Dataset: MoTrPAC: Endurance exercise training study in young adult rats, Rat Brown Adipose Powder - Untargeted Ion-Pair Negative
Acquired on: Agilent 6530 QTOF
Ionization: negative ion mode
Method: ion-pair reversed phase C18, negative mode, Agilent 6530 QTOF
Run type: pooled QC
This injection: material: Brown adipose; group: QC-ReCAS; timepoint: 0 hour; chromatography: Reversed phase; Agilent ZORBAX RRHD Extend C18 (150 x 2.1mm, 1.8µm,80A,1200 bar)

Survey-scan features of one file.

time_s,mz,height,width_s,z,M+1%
837,987.043,1.7e3,11,-,-
839,818.016,1.7e3,11,-,-
840,745.000,2.0e3,9,-,-
840,738.992,1.9e3,9,-,-
841,100.930,2.3e3,57,-,-
841,395.132,2.1e3,37,-,-
842,1037.985,5.1e3,7,-,-
842,1089.000,2.8e3,6,-,-
842,539.264,2.6e3,6,-,-
842,1149.014,2.6e3,4,-,-
842,1109.004,2.5e3,7,-,-
842,1035.003,2.2e3,8,-,-
842,869.014,2.1e3,29,-,-
842,1034.025,1.8e3,5,-,-
842,998.999,1.7e3,6,-,-
843,132.919,5.2e3,54,-,-
843,171.132,4.0e3,5,-,-
843,1085.010,3.3e3,5,1,66
843,1189.012,2.9e3,7,-,-
843,1025.002,2.4e3,5,-,-
843,939.000,2.2e3,4,-,-
843,1039.189,2.0e3,7,-,-
843,965.002,1.9e3,5,-,-
843,1016.015,1.8e3,5,-,-
843,982.012,1.8e3,6,-,-
844,389.293,3.6e3,6,-,-
844,1147.009,3.1e3,7,-,-
844,1169.013,2.9e3,7,-,-
844,1153.006,2.8e3,8,-,-
844,1067.003,2.7e3,8,-,-
844,1131.014,2.7e3,7,-,-
844,1154.025,2.0e3,7,-,-
844,1064.024,1.9e3,6,-,-
844,966.999,1.9e3,4,-,-
844,1165.875,1.7e3,25,-,-
845,1193.016,3.0e3,6,-,-
845,1107.005,3.0e3,8,-,-
845,1023.004,2.9e3,8,-,-
845,1036.994,2.9e3,33,-,-
845,1069.000,2.8e3,8,-,-
845,115.916,2.7e3,33,-,-
845,1046.994,2.7e3,34,-,-
845,1022.008,2.3e3,8,-,-
845,1092.015,2.2e3,5,-,-
845,1134.023,2.1e3,7,-,-
845,971.000,2.0e3,7,-,-
845,979.006,1.9e3,5,-,-
845,992.012,1.9e3,6,-,-
845,497.145,1.9e3,6,-,-
846,952.998,5.9e3,27,-,-
846,1122.974,4.8e3,35,-,-
846,1177.011,3.2e3,7,-,-
846,1197.009,3.1e3,8,-,-
846,1027.003,2.9e3,7,-,-
846,1145.010,2.8e3,7,-,-
846,1065.004,2.8e3,8,-,-
846,1033.005,2.5e3,7,-,-
846,1017.002,2.4e3,7,-,-
846,1136.019,2.2e3,7,-,-
846,473.197,2.2e3,4,-,-
846,1052.022,2.0e3,6,-,-
846,456.286,2.0e3,7,-,-
846,968.998,2.0e3,17,-,-
847,231.934,6.0e3,37,-,-
847,1090.997,3.2e3,36,-,-
847,1114.999,3.2e3,28,-,-
847,1052.999,3.1e3,35,-,-
847,1010.999,2.6e3,13,-,-
847,834.009,2.4e3,27,-,-
847,1019.003,2.3e3,11,-,-
847,1124.155,2.1e3,22,-,-
848,1088.988,3.7e3,25,-,-
848,1108.987,3.5e3,5,-,-
848,1167.003,3.4e3,35,-,-
848,449.312,2.8e3,5,-,-
848,996.986,2.7e3,12,-,-
848,958.992,2.1e3,38,-,-
849,315.238,6.0e3,5,-,-
849,378.230,5.2e3,5,-,-
849,1196.998,3.9e3,22,-,-
849,1161.000,3.6e3,37,-,-
849,1100.995,3.5e3,24,-,-
849,1162.998,3.4e3,28,-,-
849,1153.000,3.1e3,28,-,-
849,1062.995,3.1e3,24,-,-
849,1006.991,2.9e3,34,-,-
849,1012.987,2.7e3,30,-,-
849,1000.992,2.6e3,33,-,-
849,988.987,2.6e3,25,-,-
849,1024.992,2.6e3,32,-,-
849,955.001,2.5e3,12,-,-
849,986.992,2.2e3,34,-,-
849,141.011,2.0e3,45,-,-
849,1066.882,2.0e3,7,-,-
849,896.969,1.9e3,29,-,-
849,936.981,1.8e3,13,-,-
850,316.908,7.0e3,37,-,-
850,1135.000,3.9e3,31,-,-
850,1131.002,3.5e3,29,-,-
850,1172.999,3.4e3,20,-,-
850,1187.004,3.4e3,37,-,-
850,1070.994,3.3e3,34,-,-
850,1165.000,3.3e3,26,-,-
850,1188.999,3.2e3,26,-,-
850,1080.988,3.1e3,30,-,-
850,1042.995,2.9e3,37,-,-
850,1008.992,2.9e3,35,-,-
850,1014.989,2.6e3,28,-,-
850,1124.013,2.6e3,13,-,-
850,938.986,2.5e3,30,-,-
850,976.989,2.5e3,16,-,-
850,1039.178,2.4e3,13,-,-
850,956.991,2.4e3,29,-,-
850,928.985,2.3e3,23,-,-
850,914.986,1.7e3,32,-,-
851,1124.995,3.7e3,26,-,-
851,1157.001,3.5e3,35,-,-
851,1120.999,3.3e3,36,-,-
851,1110.999,3.2e3,33,-,-
851,1185.001,3.2e3,31,-,-
851,1104.996,3.2e3,27,-,-
851,1102.994,3.1e3,31,-,-
851,1176.995,3.1e3,10,-,-
851,1056.995,3.0e3,32,-,-
851,1028.993,2.9e3,35,-,-
851,946.986,2.4e3,24,-,-
851,1002.989,2.3e3,32,-,-
851,1002.009,2.3e3,6,-,-
851,944.990,2.1e3,32,-,-
851,940.989,2.0e3,33,-,-
851,909.997,1.8e3,8,-,-
851,890.002,1.7e3,10,-,-
852,868.023,5.1e3,16,-,-
852,1117.000,4.3e3,33,1,81
852,1138.999,3.6e3,34,-,-
852,1078.998,3.0e3,33,-,-
852,1106.997,3.0e3,26,-,-
852,1094.996,3.0e3,35,-,-
852,1044.993,2.9e3,37,-,-
852,1032.992,2.8e3,25,-,-
852,1020.994,2.7e3,37,-,-
852,1030.991,2.7e3,26,-,-
852,978.988,2.6e3,29,-,-
852,910.978,2.6e3,24,-,-
852,972.988,2.6e3,29,-,-
852,998.009,2.6e3,15,-,-
852,966.993,2.2e3,26,-,-
852,225.917,1.9e3,39,-,-
852,917.999,1.8e3,11,-,-
853,1148.998,3.9e3,27,-,-
853,283.123,3.7e3,5,-,-
853,1113.001,3.5e3,33,-,-
853,1175.004,3.4e3,34,-,-
853,1066.988,3.2e3,15,-,-
853,984.977,3.1e3,36,-,-
853,1143.002,3.1e3,39,-,-
853,954.004,3.1e3,38,-,-
853,467.267,3.0e3,23,-,-
853,994.992,2.8e3,12,-,-
853,1026.992,2.6e3,29,-,-
853,998.992,2.5e3,33,-,-
853,924.985,2.1e3,33,-,-
853,295.124,2.1e3,9,-,-
853,962.991,2.1e3,31,-,-
853,694.930,2.0e3,4,-,-
853,916.985,1.8e3,6,-,-
854,1037.976,5.5e3,7,-,-
854,980.986,4.1e3,45,-,-
854,1133.000,3.5e3,35,-,-
854,1084.006,3.4e3,42,1,101
854,1171.000,3.3e3,30,-,-
854,1188.014,3.3e3,42,-,-
854,1126.995,3.2e3,34,-,-
854,1022.991,2.9e3,22,-,-
854,1108.998,2.9e3,24,-,-
854,1034.994,2.7e3,34,-,-
854,992.993,2.6e3,34,-,-
854,984.985,2.6e3,20,-,-
854,954.990,2.4e3,21,-,-
854,990.999,2.2e3,7,-,-
854,948.986,2.2e3,35,-,-
855,1122.963,5.2e3,8,-,-
855,1191.004,3.6e3,32,-,-
855,1154.999,3.5e3,28,-,-
855,1182.999,3.4e3,31,-,-
855,1093.000,3.3e3,31,-,-
855,1074.997,3.3e3,25,-,-
855,1098.996,3.3e3,28,-,-
855,1082.007,3.3e3,35,-,-
855,1145.001,3.2e3,26,-,-
855,1123.999,3.2e3,40,-,-
855,1164.018,2.9e3,19,-,-
855,1137.003,2.8e3,18,-,-
855,415.335,2.8e3,9,-,-
855,825.984,2.3e3,22,1,48
855,942.991,2.0e3,31,-,-
856,484.256,4.3e3,33,-,-
856,1129.000,3.8e3,32,-,-
856,1136.016,3.5e3,10,-,-
856,1195.005,3.4e3,36,-,-
